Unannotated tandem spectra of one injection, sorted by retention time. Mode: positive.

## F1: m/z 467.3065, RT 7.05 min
68.9892 | 9; 71.0550 | 9; 79.9660 | 8; 81.0736 | 12; 120.0822 | 10; 140.0745 | 8; 147.0816 | 8; 163.1511 | 8; 172.0998 | 12; 194.9364 | 9; 195.0640 | 8; 199.0066 | 10; 201.0223 | 8; 223.1170 | 9; 227.0737 | 8; 244.1298 | 8; 261.9610 | 8; 269.0966 | 8; 273.1750 | 8; 307.2156 | 8; 315.1931 | 10; 319.1403 | 9; 320.2208 | 8; 331.2233 | 9; 343.0704 | 9; 343.2186 | 8; 351.7213 | 9; 354.2235 | 8; 355.2231 | 8; 387.2669 | 8; 389.2328 | 8; 401.1771 | 8; 419.1308 | 9; 447.2866 | 11; 464.3182 | 10; 467.3064 | 100

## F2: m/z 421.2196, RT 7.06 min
114.9560 | 5; 127.9913 | 6; 130.0856 | 6; 132.1055 | 6; 148.0621 | 6; 163.1562 | 7; 165.1248 | 6; 173.0074 | 5; 173.0952 | 6; 189.0035 | 5; 191.0263 | 6; 193.0040 | 5; 211.1490 | 7; 220.9333 | 5; 225.1130 | 6; 225.8831 | 5; 235.0291 | 5; 235.0955 | 5; 263.2044 | 5; 267.1184 | 11; 271.1490 | 6; 309.1680 | 6; 328.8003 | 5; 333.2347 | 6; 337.2057 | 14; 341.2638 | 7; 347.0435 | 6; 349.1929 | 5; 349.7707 | 5; 354.1749 | 6; 362.2220 | 5; 373.2277 | 5; 381.6606 | 5; 409.2801 | 6; 419.3588 | 6; 421.2190 | 100

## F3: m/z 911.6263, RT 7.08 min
90.9737 | 5; 140.0653 | 4; 147.0744 | 5; 161.0757 | 5; 177.0467 | 5; 233.1283 | 5; 233.1799 | 4; 244.1290 | 10; 245.1122 | 6; 261.1156 | 5; 284.1178 | 5; 340.2927 | 5; 340.9530 | 5; 345.0025 | 4; 347.2176 | 4; 357.1521 | 5; 376.1815 | 5; 414.1847 | 4; 424.7861 | 5; 468.3162 | 4; 492.4950 | 5; 505.2659 | 7; 507.2541 | 5; 524.9100 | 4; 562.1363 | 5; 565.2180 | 5; 608.2224 | 5; 611.1134 | 5; 613.5136 | 4; 621.9718 | 4; 635.1834 | 5; 643.0278 | 4; 868.9469 | 5; 907.1584 | 5; 907.9848 | 5; 911.6234 | 100

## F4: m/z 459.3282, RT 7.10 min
126.0640 | 12; 164.9285 | 11; 172.0935 | 11; 172.1144 | 11; 174.0391 | 11; 174.0732 | 12; 189.0314 | 11; 191.1445 | 13; 201.1323 | 10; 203.1842 | 13; 205.0867 | 13; 211.1317 | 12; 228.0783 | 11; 233.1496 | 12; 234.1888 | 11; 240.0873 | 12; 247.0862 | 10; 250.1075 | 10; 250.1955 | 11; 252.7140 | 12; 254.1067 | 11; 255.1499 | 11; 262.1735 | 11; 268.1194 | 11; 301.1429 | 10; 313.1567 | 13; 335.1466 | 11; 347.1324 | 10; 349.2078 | 11; 385.2378 | 10; 389.2653 | 14; 414.2292 | 12; 421.2578 | 11; 440.3260 | 11; 448.2911 | 11; 459.3297 | 100

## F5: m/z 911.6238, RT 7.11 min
148.9850 | 6; 172.0987 | 7; 195.1113 | 6; 217.1266 | 7; 219.0582 | 6; 246.0904 | 7; 267.1015 | 6; 305.1704 | 7; 315.1865 | 6; 318.1610 | 6; 335.1129 | 6; 337.2158 | 7; 370.1644 | 6; 416.7535 | 7; 418.2401 | 7; 432.7837 | 7; 467.2113 | 6; 469.2846 | 6; 477.2066 | 7; 499.4407 | 6; 512.9512 | 6; 556.1480 | 6; 556.3449 | 7; 568.3936 | 6; 594.0112 | 6; 658.2846 | 6; 672.9362 | 6; 698.0991 | 6; 731.9180 | 6; 761.3887 | 7; 765.9811 | 6; 829.1232 | 7; 833.3987 | 6; 841.2559 | 7; 880.2928 | 7; 911.6241 | 100

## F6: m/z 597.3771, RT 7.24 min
110.0604 | 7; 153.0522 | 5; 171.0650 | 5; 203.0255 | 7; 220.0831 | 6; 237.0324 | 5; 244.1329 | 6; 245.0406 | 5; 256.0747 | 6; 261.1124 | 6; 274.1681 | 6; 301.1405 | 21; 304.1989 | 5; 316.2350 | 5; 317.1151 | 5; 318.2106 | 5; 318.8456 | 6; 319.1626 | 11; 319.2234 | 63; 320.2289 | 23; 321.2015 | 9; 321.2419 | 9; 371.1806 | 6; 375.1951 | 5; 378.6878 | 5; 383.3011 | 5; 412.1483 | 5; 435.2352 | 5; 467.1993 | 7; 469.2070 | 6; 518.3271 | 5; 547.8117 | 5; 552.3246 | 5; 563.8955 | 5; 594.9658 | 7; 595.3810 | 100

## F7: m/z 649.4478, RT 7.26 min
86.9579 | 3; 107.9684 | 3; 136.0853 | 3; 167.8667 | 3; 181.0845 | 5; 202.9661 | 3; 239.1058 | 3; 303.2463 | 4; 313.0301 | 3; 314.8686 | 4; 333.1980 | 3; 338.2460 | 3; 345.2758 | 4; 357.1365 | 3; 366.1368 | 3; 371.2092 | 3; 387.3319 | 4; 397.0353 | 4; 397.2017 | 4; 401.1693 | 4; 406.1414 | 3; 448.2322 | 3; 453.1908 | 3; 467.0266 | 4; 467.2007 | 10; 512.2042 | 3; 518.9746 | 4; 531.3237 | 3; 588.3323 | 3; 588.3708 | 4; 592.3120 | 3; 593.3767 | 4; 597.2665 | 3; 613.7501 | 3; 634.4272 | 3; 649.4460 | 100

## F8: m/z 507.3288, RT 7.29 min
74.9526 | 4; 111.0447 | 5; 120.9879 | 5; 145.1020 | 4; 156.0821 | 5; 160.2041 | 4; 167.0770 | 5; 172.0998 | 4; 183.0990 | 4; 186.1375 | 5; 210.0241 | 3; 214.0358 | 4; 232.0219 | 4; 235.1633 | 5; 254.1009 | 4; 264.1147 | 4; 279.1541 | 3; 280.0881 | 4; 291.1332 | 8; 300.2113 | 3; 304.1193 | 4; 327.2416 | 4; 339.1570 | 5; 341.6913 | 4; 355.3769 | 4; 381.1824 | 5; 393.3130 | 4; 423.2758 | 4; 435.1365 | 4; 445.1612 | 4; 451.2675 | 4; 484.5167 | 4; 488.3616 | 4; 504.8619 | 4; 505.1924 | 4; 507.3293 | 100

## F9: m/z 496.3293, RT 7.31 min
134.0594 | 4; 135.0416 | 4; 169.0588 | 3; 172.0968 | 5; 174.1861 | 3; 190.1127 | 4; 190.9523 | 3; 203.1192 | 4; 212.0904 | 5; 213.1064 | 3; 237.1643 | 3; 245.1156 | 3; 251.0832 | 3; 252.1672 | 4; 254.1015 | 5; 267.9081 | 3; 277.1618 | 4; 297.1368 | 3; 301.1378 | 3; 307.2299 | 3; 322.1694 | 3; 323.0767 | 3; 340.8212 | 3; 371.3321 | 3; 389.2569 | 5; 405.2089 | 3; 417.1801 | 4; 437.1995 | 3; 437.2325 | 4; 445.2957 | 3; 447.2893 | 4; 479.2401 | 4; 493.2236 | 3; 493.8175 | 3; 494.5602 | 4; 496.3281 | 100

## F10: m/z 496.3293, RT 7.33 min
89.0576 | 8; 90.9768 | 5; 97.1049 | 4; 101.0580 | 4; 117.0885 | 4; 147.0818 | 4; 158.0777 | 4; 172.0951 | 6; 176.1091 | 5; 179.0414 | 4; 194.1103 | 4; 194.9615 | 4; 195.0698 | 4; 197.1268 | 4; 203.1134 | 4; 212.0872 | 6; 217.0857 | 4; 221.0043 | 4; 221.1078 | 4; 226.0805 | 4; 252.1488 | 6; 303.1807 | 4; 313.1969 | 9; 328.9880 | 4; 331.2032 | 7; 340.1756 | 4; 374.2335 | 4; 389.2489 | 5; 413.1324 | 4; 429.2432 | 4; 447.3008 | 6; 448.2704 | 4; 479.2340 | 7; 493.3735 | 4; 494.3159 | 8; 496.3279 | 100

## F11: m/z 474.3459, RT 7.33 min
56.9471 | 17; 75.1059 | 14; 87.0439 | 29; 99.0801 | 33; 115.0727 | 31; 117.0929 | 19; 119.0498 | 26; 120.0648 | 15; 135.1016 | 14; 145.0876 | 17; 158.0827 | 14; 175.1314 | 13; 181.0873 | 20; 184.0466 | 15; 194.9726 | 14; 205.0217 | 15; 233.1740 | 22; 234.1098 | 16; 247.1801 | 14; 248.0559 | 15; 249.1065 | 14; 256.1099 | 14; 258.1307 | 15; 275.8693 | 15; 300.1171 | 14; 304.1582 | 14; 306.2863 | 18; 317.1409 | 14; 319.2471 | 17; 366.1522 | 14; 416.2758 | 30; 426.1805 | 14; 451.0650 | 14; 472.2133 | 14; 472.2652 | 15; 474.3486 | 100

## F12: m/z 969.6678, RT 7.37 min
84.0465 | 6; 129.1069 | 7; 173.0963 | 7; 176.0853 | 6; 199.1077 | 5; 240.0874 | 6; 259.0959 | 7; 277.7675 | 7; 314.1389 | 7; 334.9347 | 6; 337.1648 | 5; 372.1520 | 6; 373.0383 | 6; 389.1767 | 5; 398.2443 | 5; 405.2005 | 7; 408.9625 | 5; 413.2468 | 5; 499.2054 | 5; 551.1435 | 5; 565.1094 | 6; 581.3235 | 6; 585.1063 | 6; 600.9058 | 6; 656.3328 | 6; 667.4404 | 6; 690.6559 | 6; 761.9319 | 6; 789.5634 | 5; 816.9709 | 5; 821.3630 | 5; 846.4877 | 5; 851.2541 | 6; 914.4655 | 6; 950.8206 | 6; 969.6695 | 100

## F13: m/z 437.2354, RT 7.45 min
80.9485 | 7; 87.0451 | 8; 136.1503 | 9; 140.1148 | 7; 155.0681 | 6; 163.1131 | 7; 163.9978 | 6; 165.9202 | 6; 170.9949 | 6; 172.9918 | 10; 178.9962 | 6; 184.0228 | 10; 184.0552 | 7; 189.1675 | 7; 191.0099 | 7; 191.0292 | 9; 197.0543 | 7; 201.8689 | 7; 211.1463 | 6; 227.0349 | 6; 230.1756 | 6; 234.1767 | 7; 249.1466 | 7; 250.0762 | 6; 252.0889 | 7; 275.1368 | 7; 277.1485 | 6; 301.1351 | 10; 305.1220 | 6; 310.1355 | 6; 335.1750 | 6; 355.2159 | 13; 357.8282 | 6; 375.3225 | 11; 435.2246 | 7; 437.2341 | 100

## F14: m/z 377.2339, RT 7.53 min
76.8838 | 4; 85.1024 | 4; 87.0448 | 6; 95.0880 | 4; 105.0011 | 54; 106.9987 | 3; 109.1012 | 4; 115.9599 | 4; 119.0160 | 100; 120.0204 | 5; 121.0124 | 9; 126.9880 | 4; 129.0708 | 3; 133.0676 | 3; 137.0913 | 3; 144.0289 | 3; 149.0264 | 4; 156.0697 | 3; 157.1033 | 6; 183.1205 | 3; 183.1420 | 3; 191.0369 | 5; 209.0924 | 4; 213.0975 | 3; 245.1528 | 4; 273.1061 | 4; 309.1595 | 3; 331.2162 | 4; 331.2559 | 3; 337.2032 | 5; 339.2083 | 4; 343.2196 | 9; 344.2162 | 5; 346.1296 | 4; 355.2132 | 10; 373.2259 | 5

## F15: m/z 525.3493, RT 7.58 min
117.0936 | 2; 121.1081 | 2; 156.0621 | 2; 157.1228 | 2; 164.9230 | 2; 173.0974 | 2; 174.1020 | 2; 175.0843 | 3; 205.0471 | 2; 219.0346 | 2; 244.0739 | 2; 245.0282 | 2; 249.1401 | 2; 278.1419 | 2; 279.0576 | 2; 297.2410 | 2; 298.2580 | 2; 301.1398 | 2; 302.1395 | 3; 306.2443 | 2; 309.1209 | 2; 311.1934 | 2; 313.2006 | 2; 321.2337 | 2; 331.2136 | 3; 341.1622 | 2; 343.2185 | 2; 345.2330 | 2; 351.2480 | 2; 371.2323 | 2; 389.2484 | 3; 411.6964 | 2; 429.1728 | 2; 447.2840 | 3; 523.5764 | 2; 525.3497 | 100

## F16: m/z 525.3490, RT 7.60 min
85.1012 | 2; 87.0422 | 2; 123.1180 | 2; 164.9289 | 2; 168.0830 | 2; 175.1330 | 2; 177.9948 | 2; 208.8933 | 2; 213.0190 | 2; 220.0300 | 2; 228.0271 | 2; 252.1486 | 2; 257.9101 | 2; 289.1624 | 2; 291.2260 | 2; 296.1914 | 2; 297.2344 | 2; 301.1396 | 4; 313.1961 | 2; 314.2071 | 2; 321.2447 | 2; 331.2078 | 2; 343.2234 | 2; 389.2501 | 4; 414.9333 | 2; 429.2798 | 2; 447.2943 | 4; 494.1283 | 2; 497.8248 | 2; 504.2944 | 2; 505.3261 | 2; 509.9301 | 2; 511.8036 | 2; 523.3265 | 2; 525.3488 | 100

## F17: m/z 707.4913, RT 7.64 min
184.8892 | 10; 197.1154 | 8; 221.1430 | 7; 225.2292 | 8; 291.2245 | 8; 291.2585 | 8; 313.8569 | 7; 316.1890 | 7; 327.2294 | 8; 340.7913 | 10; 343.2248 | 17; 344.2273 | 13; 345.1647 | 9; 351.2852 | 7; 353.0384 | 7; 360.1855 | 11; 361.0310 | 7; 373.1916 | 7; 377.1573 | 10; 381.2023 | 8; 382.1110 | 7; 403.2914 | 7; 408.9903 | 9; 413.2747 | 7; 420.2056 | 7; 430.3347 | 7; 437.1877 | 10; 449.1288 | 7; 538.4906 | 13; 565.7708 | 8; 599.2838 | 7; 644.0087 | 8; 671.3536 | 7; 675.3896 | 7; 705.4498 | 7; 707.4897 | 100

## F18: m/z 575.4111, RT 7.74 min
128.0318 | 6; 172.0982 | 7; 176.0722 | 6; 183.1502 | 6; 196.9818 | 6; 207.0303 | 7; 211.0799 | 7; 216.1378 | 7; 217.9887 | 7; 221.8740 | 6; 235.1298 | 7; 238.9124 | 6; 244.1300 | 6; 245.0657 | 6; 246.9489 | 6; 260.8204 | 6; 260.9038 | 6; 277.1518 | 6; 291.1232 | 6; 291.2283 | 6; 301.1476 | 7; 305.1533 | 6; 320.2637 | 6; 324.8906 | 6; 335.1228 | 6; 349.2316 | 6; 361.2997 | 6; 363.2785 | 6; 381.7852 | 6; 404.1901 | 8; 406.2819 | 7; 437.2284 | 7; 475.1162 | 6; 498.1226 | 6; 556.4438 | 6; 575.4131 | 100

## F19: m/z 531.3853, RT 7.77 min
99.0854 | 6; 133.0921 | 6; 145.1044 | 10; 165.0866 | 7; 172.0920 | 13; 173.0964 | 6; 175.1318 | 6; 186.1117 | 7; 196.0956 | 7; 203.0681 | 7; 207.0389 | 6; 208.0383 | 7; 211.0953 | 7; 217.1296 | 6; 218.1472 | 6; 227.1398 | 6; 242.0782 | 6; 253.1346 | 6; 254.0961 | 12; 273.1226 | 6; 291.2329 | 8; 305.1497 | 6; 307.1810 | 7; 309.1700 | 6; 314.2624 | 6; 317.1586 | 6; 344.2425 | 6; 348.2632 | 6; 349.2246 | 6; 383.6867 | 7; 426.3446 | 7; 458.2960 | 7; 502.3238 | 6; 529.3109 | 7; 529.5385 | 8; 531.3853 | 100

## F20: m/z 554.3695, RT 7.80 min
97.0676 | 3; 117.0904 | 4; 121.0645 | 4; 164.9367 | 3; 172.0961 | 3; 175.0818 | 3; 182.9000 | 3; 207.1375 | 4; 216.1419 | 4; 234.0520 | 3; 234.1498 | 4; 244.1336 | 8; 244.1610 | 3; 248.1435 | 3; 249.1152 | 3; 262.1462 | 4; 290.1392 | 6; 295.1765 | 3; 299.1583 | 3; 301.1373 | 4; 308.1481 | 6; 327.2279 | 3; 331.2108 | 5; 360.9823 | 3; 389.2518 | 3; 447.2871 | 6; 448.0135 | 3; 470.3428 | 3; 505.3410 | 4; 513.7126 | 3; 524.2683 | 4; 524.5915 | 3; 546.9888 | 3; 549.0689 | 3; 551.3677 | 3; 554.3716 | 100

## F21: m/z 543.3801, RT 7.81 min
117.0910 | 50; 157.1419 | 20; 160.1413 | 15; 170.9638 | 16; 172.0983 | 21; 175.0345 | 15; 183.9393 | 17; 184.8914 | 19; 186.1105 | 15; 186.1295 | 17; 200.9561 | 15; 206.1390 | 16; 233.1762 | 15; 235.1299 | 19; 251.1840 | 15; 255.1552 | 21; 262.1351 | 15; 283.2363 | 15; 313.1942 | 43; 331.2109 | 51; 358.3625 | 15; 371.1809 | 16; 371.2359 | 15; 387.2396 | 19; 387.3127 | 15; 389.2510 | 73; 391.2557 | 17; 429.2855 | 19; 430.2796 | 17; 445.2757 | 18; 447.2956 | 100; 448.2971 | 47; 449.2998 | 29; 503.3139 | 23; 505.3389 | 47; 506.3350 | 29

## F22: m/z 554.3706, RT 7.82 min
87.0433 | 2; 89.0577 | 3; 99.0597 | 2; 116.0704 | 2; 117.0906 | 2; 139.0370 | 2; 171.1250 | 2; 214.1610 | 2; 217.1151 | 3; 233.1710 | 2; 234.1469 | 4; 239.1091 | 2; 244.1328 | 4; 249.1153 | 2; 254.1014 | 2; 267.1083 | 2; 280.8839 | 2; 308.1512 | 3; 327.2307 | 2; 331.2084 | 4; 333.1293 | 2; 347.9073 | 2; 350.8015 | 2; 355.2235 | 2; 367.2296 | 2; 371.2593 | 2; 389.2492 | 5; 398.7922 | 2; 447.7193 | 2; 505.3375 | 3; 518.0924 | 2; 529.3600 | 2; 551.3522 | 2; 551.8348 | 2; 552.3589 | 2; 554.3708 | 100

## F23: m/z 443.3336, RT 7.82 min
105.0695 | 5; 111.1141 | 5; 115.9899 | 4; 121.0975 | 4; 148.9828 | 4; 158.0811 | 10; 160.0834 | 5; 163.9902 | 5; 172.0963 | 8; 180.0083 | 5; 181.0740 | 5; 181.1007 | 7; 181.1221 | 5; 182.9028 | 4; 188.0701 | 14; 190.1511 | 5; 191.1065 | 5; 191.1419 | 6; 205.1014 | 6; 226.9482 | 5; 232.9131 | 5; 254.0993 | 7; 268.1261 | 5; 269.0448 | 5; 283.1911 | 5; 312.3028 | 5; 316.1082 | 4; 325.3208 | 5; 327.1842 | 6; 331.1188 | 5; 347.1180 | 5; 353.2033 | 6; 368.6747 | 5; 369.0412 | 5; 441.1694 | 5; 443.3347 | 100

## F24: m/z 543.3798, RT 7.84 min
87.0429 | 8; 115.0745 | 20; 117.0921 | 37; 119.0976 | 8; 127.0688 | 7; 133.0876 | 8; 140.8712 | 9; 157.1220 | 11; 159.1367 | 7; 175.1333 | 14; 176.1382 | 8; 197.1074 | 8; 217.0799 | 8; 233.1785 | 20; 247.1021 | 8; 255.1573 | 10; 265.1853 | 9; 294.1804 | 9; 311.1727 | 8; 313.1994 | 36; 331.2079 | 35; 371.2446 | 25; 387.2440 | 10; 388.2443 | 9; 389.2506 | 100; 390.2545 | 12; 399.9403 | 10; 429.2785 | 19; 447.2925 | 89; 448.2950 | 23; 485.2655 | 10; 488.3268 | 10; 505.3344 | 53; 506.3367 | 16; 507.3448 | 12; 541.2837 | 12

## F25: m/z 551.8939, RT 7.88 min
52.9790 | 44; 113.0692 | 39; 117.0921 | 39; 125.0267 | 49; 143.1048 | 48; 147.0818 | 42; 157.1045 | 40; 158.1277 | 40; 175.1321 | 67; 184.8921 | 40; 192.0691 | 44; 224.0169 | 42; 246.1748 | 44; 252.8722 | 58; 273.1259 | 44; 297.7435 | 40; 305.2088 | 46; 313.1923 | 74; 324.2245 | 45; 330.8113 | 44; 331.2059 | 87; 332.2165 | 57; 334.9857 | 44; 343.2277 | 40; 385.1795 | 54; 389.2481 | 90; 392.2180 | 39; 429.3585 | 40; 430.9746 | 46; 440.2137 | 44; 447.2949 | 100; 448.3004 | 65; 460.6907 | 44; 481.2537 | 56; 505.3420 | 66; 549.3412 | 85

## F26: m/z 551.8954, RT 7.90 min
102.0938 | 58; 117.0930 | 54; 133.0647 | 53; 142.9693 | 53; 159.0289 | 57; 163.0142 | 48; 175.1358 | 47; 184.0714 | 48; 184.8860 | 44; 186.1115 | 50; 210.0589 | 51; 216.1051 | 47; 220.1807 | 45; 221.0813 | 44; 224.2134 | 44; 230.1215 | 44; 233.9366 | 46; 244.1279 | 93; 249.0777 | 44; 288.8756 | 61; 289.1459 | 56; 290.1382 | 59; 299.2513 | 44; 301.1422 | 66; 306.1543 | 47; 307.1534 | 49; 324.1423 | 45; 334.2041 | 58; 345.2466 | 44; 361.1185 | 45; 361.3112 | 46; 385.1758 | 95; 389.2455 | 100; 482.2401 | 62; 505.3347 | 95; 540.5184 | 59

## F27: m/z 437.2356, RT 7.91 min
89.0596 | 8; 133.0945 | 12; 135.1271 | 5; 145.9894 | 8; 169.0795 | 7; 179.0708 | 6; 183.1529 | 8; 184.8910 | 15; 184.9787 | 5; 185.1166 | 5; 185.8882 | 6; 187.0228 | 6; 187.1098 | 5; 188.0753 | 10; 197.0265 | 5; 205.1242 | 8; 211.0713 | 5; 219.1349 | 5; 231.0935 | 5; 241.2100 | 6; 247.1708 | 6; 248.9334 | 6; 263.9889 | 7; 267.1083 | 5; 304.8791 | 6; 308.2412 | 7; 319.1371 | 6; 319.2224 | 5; 320.0824 | 6; 328.1270 | 7; 385.8080 | 5; 392.2693 | 8; 409.7833 | 5; 418.3544 | 6; 435.3145 | 5; 437.2350 | 100

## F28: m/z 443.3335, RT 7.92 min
120.9574 | 5; 121.9410 | 5; 127.9711 | 8; 130.0678 | 11; 132.0811 | 12; 136.0754 | 6; 142.0643 | 7; 144.0480 | 7; 159.0930 | 9; 160.0965 | 10; 170.0735 | 6; 172.0963 | 9; 173.0808 | 7; 183.0749 | 5; 188.0718 | 50; 197.1018 | 6; 205.0956 | 7; 219.1172 | 6; 241.1976 | 6; 244.1145 | 6; 247.9182 | 6; 253.0019 | 6; 254.0971 | 10; 284.1147 | 7; 296.1132 | 6; 342.1131 | 11; 344.1091 | 6; 361.1493 | 5; 368.0986 | 6; 372.1063 | 5; 377.1425 | 6; 385.2499 | 5; 396.9842 | 5; 423.2107 | 5; 430.0056 | 6; 443.3330 | 100

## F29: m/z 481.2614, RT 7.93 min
95.0862 | 5; 109.0618 | 6; 123.9644 | 5; 130.0858 | 6; 136.9285 | 7; 158.0852 | 6; 172.0311 | 6; 172.0937 | 7; 176.0881 | 5; 179.1452 | 5; 208.0327 | 5; 212.1528 | 4; 223.0615 | 7; 225.0390 | 9; 225.1102 | 4; 226.1015 | 6; 227.0371 | 5; 229.0191 | 7; 231.0632 | 4; 232.2431 | 5; 240.0629 | 8; 249.1059 | 5; 315.2253 | 6; 316.7765 | 5; 338.1111 | 6; 343.2163 | 7; 345.1099 | 5; 349.1579 | 5; 351.0920 | 5; 355.0587 | 5; 357.1969 | 5; 359.7825 | 5; 376.2128 | 5; 476.5429 | 5; 479.3090 | 5; 481.2602 | 100

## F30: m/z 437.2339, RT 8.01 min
96.0813 | 7; 115.9644 | 5; 117.9918 | 6; 123.1227 | 6; 132.0944 | 5; 156.0427 | 6; 159.1545 | 6; 163.1134 | 5; 170.9641 | 7; 184.8891 | 6; 185.0141 | 7; 185.1439 | 8; 185.8885 | 9; 188.0847 | 5; 189.0128 | 6; 189.1631 | 6; 197.1272 | 8; 213.1085 | 5; 213.1299 | 5; 214.2544 | 5; 231.0998 | 6; 240.0891 | 8; 254.1164 | 6; 321.0545 | 6; 321.1542 | 6; 328.1418 | 5; 330.0531 | 7; 342.3059 | 8; 375.6776 | 9; 376.1169 | 6; 393.2377 | 8; 398.2293 | 7; 410.0616 | 6; 417.3472 | 5; 435.2255 | 6; 437.2352 | 100

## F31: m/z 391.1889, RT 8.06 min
83.0419 | 13; 87.0434 | 17; 89.0072 | 13; 106.0726 | 13; 116.9941 | 16; 120.0933 | 19; 142.9504 | 15; 149.0261 | 14; 150.0353 | 16; 150.9802 | 42; 172.1017 | 18; 210.1945 | 13; 210.9906 | 14; 220.9987 | 12; 223.0044 | 13; 223.0573 | 12; 225.0329 | 13; 235.9019 | 18; 247.1866 | 13; 253.0527 | 13; 272.8734 | 13; 275.1108 | 15; 282.9167 | 13; 285.1949 | 17; 305.2544 | 13; 307.1396 | 14; 323.2664 | 14; 340.3740 | 18; 345.2964 | 14; 347.2220 | 15; 347.2998 | 12; 359.1459 | 12; 374.6763 | 15; 389.2541 | 22; 389.3774 | 15; 391.1869 | 100

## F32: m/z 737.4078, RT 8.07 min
146.9133 | 3; 150.9840 | 4; 151.9895 | 4; 178.1411 | 4; 215.9073 | 3; 233.1348 | 3; 259.1988 | 3; 319.1694 | 3; 324.8373 | 3; 326.2001 | 3; 352.8787 | 3; 369.2073 | 13; 369.2512 | 4; 370.2085 | 10; 385.2034 | 3; 388.0723 | 3; 388.2672 | 3; 389.2725 | 3; 390.2975 | 8; 390.3665 | 3; 391.1896 | 100; 391.2617 | 3; 391.3063 | 3; 391.3804 | 3; 392.1938 | 28; 392.2984 | 4; 393.1862 | 5; 394.2643 | 3; 410.9636 | 3; 423.1661 | 3; 424.2826 | 3; 449.3701 | 3; 474.0256 | 3; 516.2892 | 3; 533.1498 | 3; 584.4200 | 3

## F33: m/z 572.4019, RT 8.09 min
97.0658 | 11; 115.0741 | 10; 117.0912 | 29; 157.1265 | 11; 175.1305 | 14; 186.1181 | 11; 233.1741 | 14; 255.1527 | 22; 313.1985 | 33; 314.2049 | 14; 329.1832 | 12; 331.2138 | 33; 332.2175 | 14; 333.2144 | 13; 369.2025 | 15; 371.2408 | 14; 372.2429 | 12; 387.2345 | 23; 389.2511 | 77; 390.2505 | 20; 429.2851 | 18; 445.2767 | 22; 447.2947 | 100; 448.2955 | 20; 449.2968 | 11; 487.3213 | 11; 503.3206 | 22; 505.3361 | 54; 506.3360 | 36; 545.3608 | 19; 561.3619 | 12; 563.3782 | 40; 563.4474 | 16; 564.3735 | 12; 569.3133 | 35; 570.3199 | 26

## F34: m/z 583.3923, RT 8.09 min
93.0695 | 1; 117.0918 | 2; 172.0984 | 2; 178.1146 | 1; 186.1199 | 1; 265.1111 | 2; 299.1895 | 2; 309.2054 | 1; 324.3968 | 1; 331.2135 | 2; 344.1655 | 1; 371.2865 | 1; 389.2579 | 2; 390.0367 | 1; 429.3591 | 1; 446.2690 | 1; 447.2859 | 3; 461.3529 | 1; 503.3141 | 2; 505.3342 | 3; 506.3429 | 2; 518.3871 | 1; 526.3056 | 1; 545.3668 | 2; 564.3819 | 2; 580.0078 | 1; 581.0946 | 2; 581.3765 | 1; 583.3925 | 100

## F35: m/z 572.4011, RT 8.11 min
87.0452 | 11; 115.0765 | 11; 117.0916 | 34; 157.1236 | 14; 175.1313 | 32; 233.1725 | 22; 249.1750 | 10; 255.1552 | 24; 273.1691 | 17; 299.1947 | 24; 313.1986 | 29; 314.2043 | 10; 331.2109 | 49; 332.2097 | 24; 371.2377 | 25; 389.2502 | 100; 390.2481 | 19; 391.1885 | 12; 429.2760 | 12; 430.2889 | 12; 445.2780 | 17; 447.2917 | 89; 448.2925 | 21; 449.2978 | 12; 487.3254 | 11; 488.3221 | 14; 503.3165 | 41; 504.3199 | 12; 505.3336 | 74; 506.3372 | 26; 561.3535 | 20; 562.3754 | 10; 563.3736 | 34; 564.3778 | 19; 569.3083 | 63; 570.3208 | 21

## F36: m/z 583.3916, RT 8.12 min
111.0806 | 2; 117.0924 | 3; 121.1018 | 2; 133.0863 | 2; 182.0919 | 2; 198.1078 | 2; 211.0997 | 4; 212.0959 | 2; 215.1397 | 3; 233.1735 | 3; 239.1246 | 2; 252.1490 | 2; 299.1948 | 2; 302.1460 | 2; 328.9738 | 2; 331.2101 | 2; 338.7585 | 2; 369.2106 | 2; 371.2264 | 2; 385.1876 | 2; 389.2506 | 5; 391.1922 | 2; 392.2027 | 2; 445.2917 | 2; 446.2596 | 2; 447.2953 | 4; 448.2974 | 2; 488.5905 | 2; 506.3320 | 2; 561.3654 | 2; 563.3775 | 3; 566.4861 | 2; 583.3918 | 100

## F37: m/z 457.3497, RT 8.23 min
86.0945 | 9; 97.9470 | 8; 130.0642 | 14; 133.1059 | 8; 149.0410 | 10; 149.1041 | 8; 172.0959 | 16; 172.1354 | 7; 175.1082 | 9; 186.1195 | 7; 188.0732 | 8; 199.9277 | 7; 209.9379 | 8; 227.2028 | 10; 240.0888 | 13; 251.1242 | 8; 261.1448 | 8; 265.1756 | 7; 274.2704 | 7; 275.1567 | 7; 284.8087 | 7; 287.1383 | 7; 291.0724 | 8; 296.9827 | 7; 303.2362 | 7; 320.9294 | 7; 330.7789 | 7; 335.0077 | 8; 369.2207 | 10; 370.1992 | 7; 411.1728 | 7; 415.3039 | 8; 420.3816 | 8; 455.3096 | 10; 455.3377 | 8; 457.3468 | 100

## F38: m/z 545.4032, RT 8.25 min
114.0522 | 5; 123.1160 | 4; 129.0687 | 4; 135.1226 | 5; 171.0003 | 5; 172.1002 | 4; 180.9270 | 6; 184.8942 | 5; 187.0583 | 5; 191.1778 | 4; 199.1725 | 5; 240.0922 | 5; 249.1450 | 6; 250.8869 | 5; 259.1347 | 5; 261.1218 | 5; 263.2049 | 4; 291.1845 | 5; 315.1863 | 5; 316.9996 | 5; 325.2063 | 4; 333.2021 | 4; 345.0400 | 5; 374.3031 | 4; 387.2151 | 5; 399.2055 | 4; 400.2586 | 6; 409.1923 | 5; 430.2285 | 6; 431.1691 | 4; 449.3495 | 8; 459.4079 | 4; 481.2685 | 6; 483.0177 | 6; 543.4397 | 4; 545.4016 | 100

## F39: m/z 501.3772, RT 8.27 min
72.9918 | 3; 101.0579 | 3; 158.0797 | 3; 162.9053 | 3; 169.0590 | 3; 172.1001 | 3; 173.0967 | 3; 177.1185 | 3; 193.0542 | 3; 202.0585 | 3; 211.0715 | 5; 213.1154 | 3; 221.0419 | 3; 223.0693 | 3; 252.8758 | 3; 253.1319 | 3; 257.0878 | 3; 261.1162 | 3; 267.0859 | 3; 283.1242 | 3; 335.2630 | 3; 366.1300 | 3; 376.2364 | 3; 384.7511 | 3; 391.3491 | 3; 397.2303 | 3; 399.3010 | 3; 408.1758 | 3; 411.2780 | 4; 415.0681 | 3; 421.3649 | 3; 432.2597 | 5; 455.2719 | 3; 486.9842 | 4; 499.3234 | 3; 501.3786 | 100

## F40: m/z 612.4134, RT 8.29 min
87.0490 | 3; 117.0894 | 7; 164.0719 | 2; 175.1321 | 2; 183.0617 | 3; 184.8885 | 4; 186.1216 | 3; 200.1838 | 2; 212.7644 | 3; 223.0900 | 3; 226.0659 | 3; 228.0846 | 3; 231.1874 | 3; 276.9206 | 2; 306.2451 | 2; 313.1934 | 4; 322.2131 | 2; 327.2278 | 2; 371.2415 | 5; 387.0394 | 2; 389.1227 | 2; 389.2496 | 3; 392.2541 | 2; 424.1114 | 2; 440.1018 | 2; 447.2958 | 4; 469.3072 | 2; 473.1476 | 3; 505.3320 | 4; 506.3363 | 3; 520.2853 | 2; 545.5868 | 3; 549.3355 | 3; 557.1717 | 2; 580.6636 | 2; 612.4147 | 100

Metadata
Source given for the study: environmental samples
Acquired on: maXis
Preparation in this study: C18 reversed-phase UHPLC on a Bruker maXis Impact, positive polarity LC-MS/MS.
Material: bacterial isolate
Setting: cave
Project: Cave Bacteria Metabolic Profiling
Keywords: Cave Bacteria
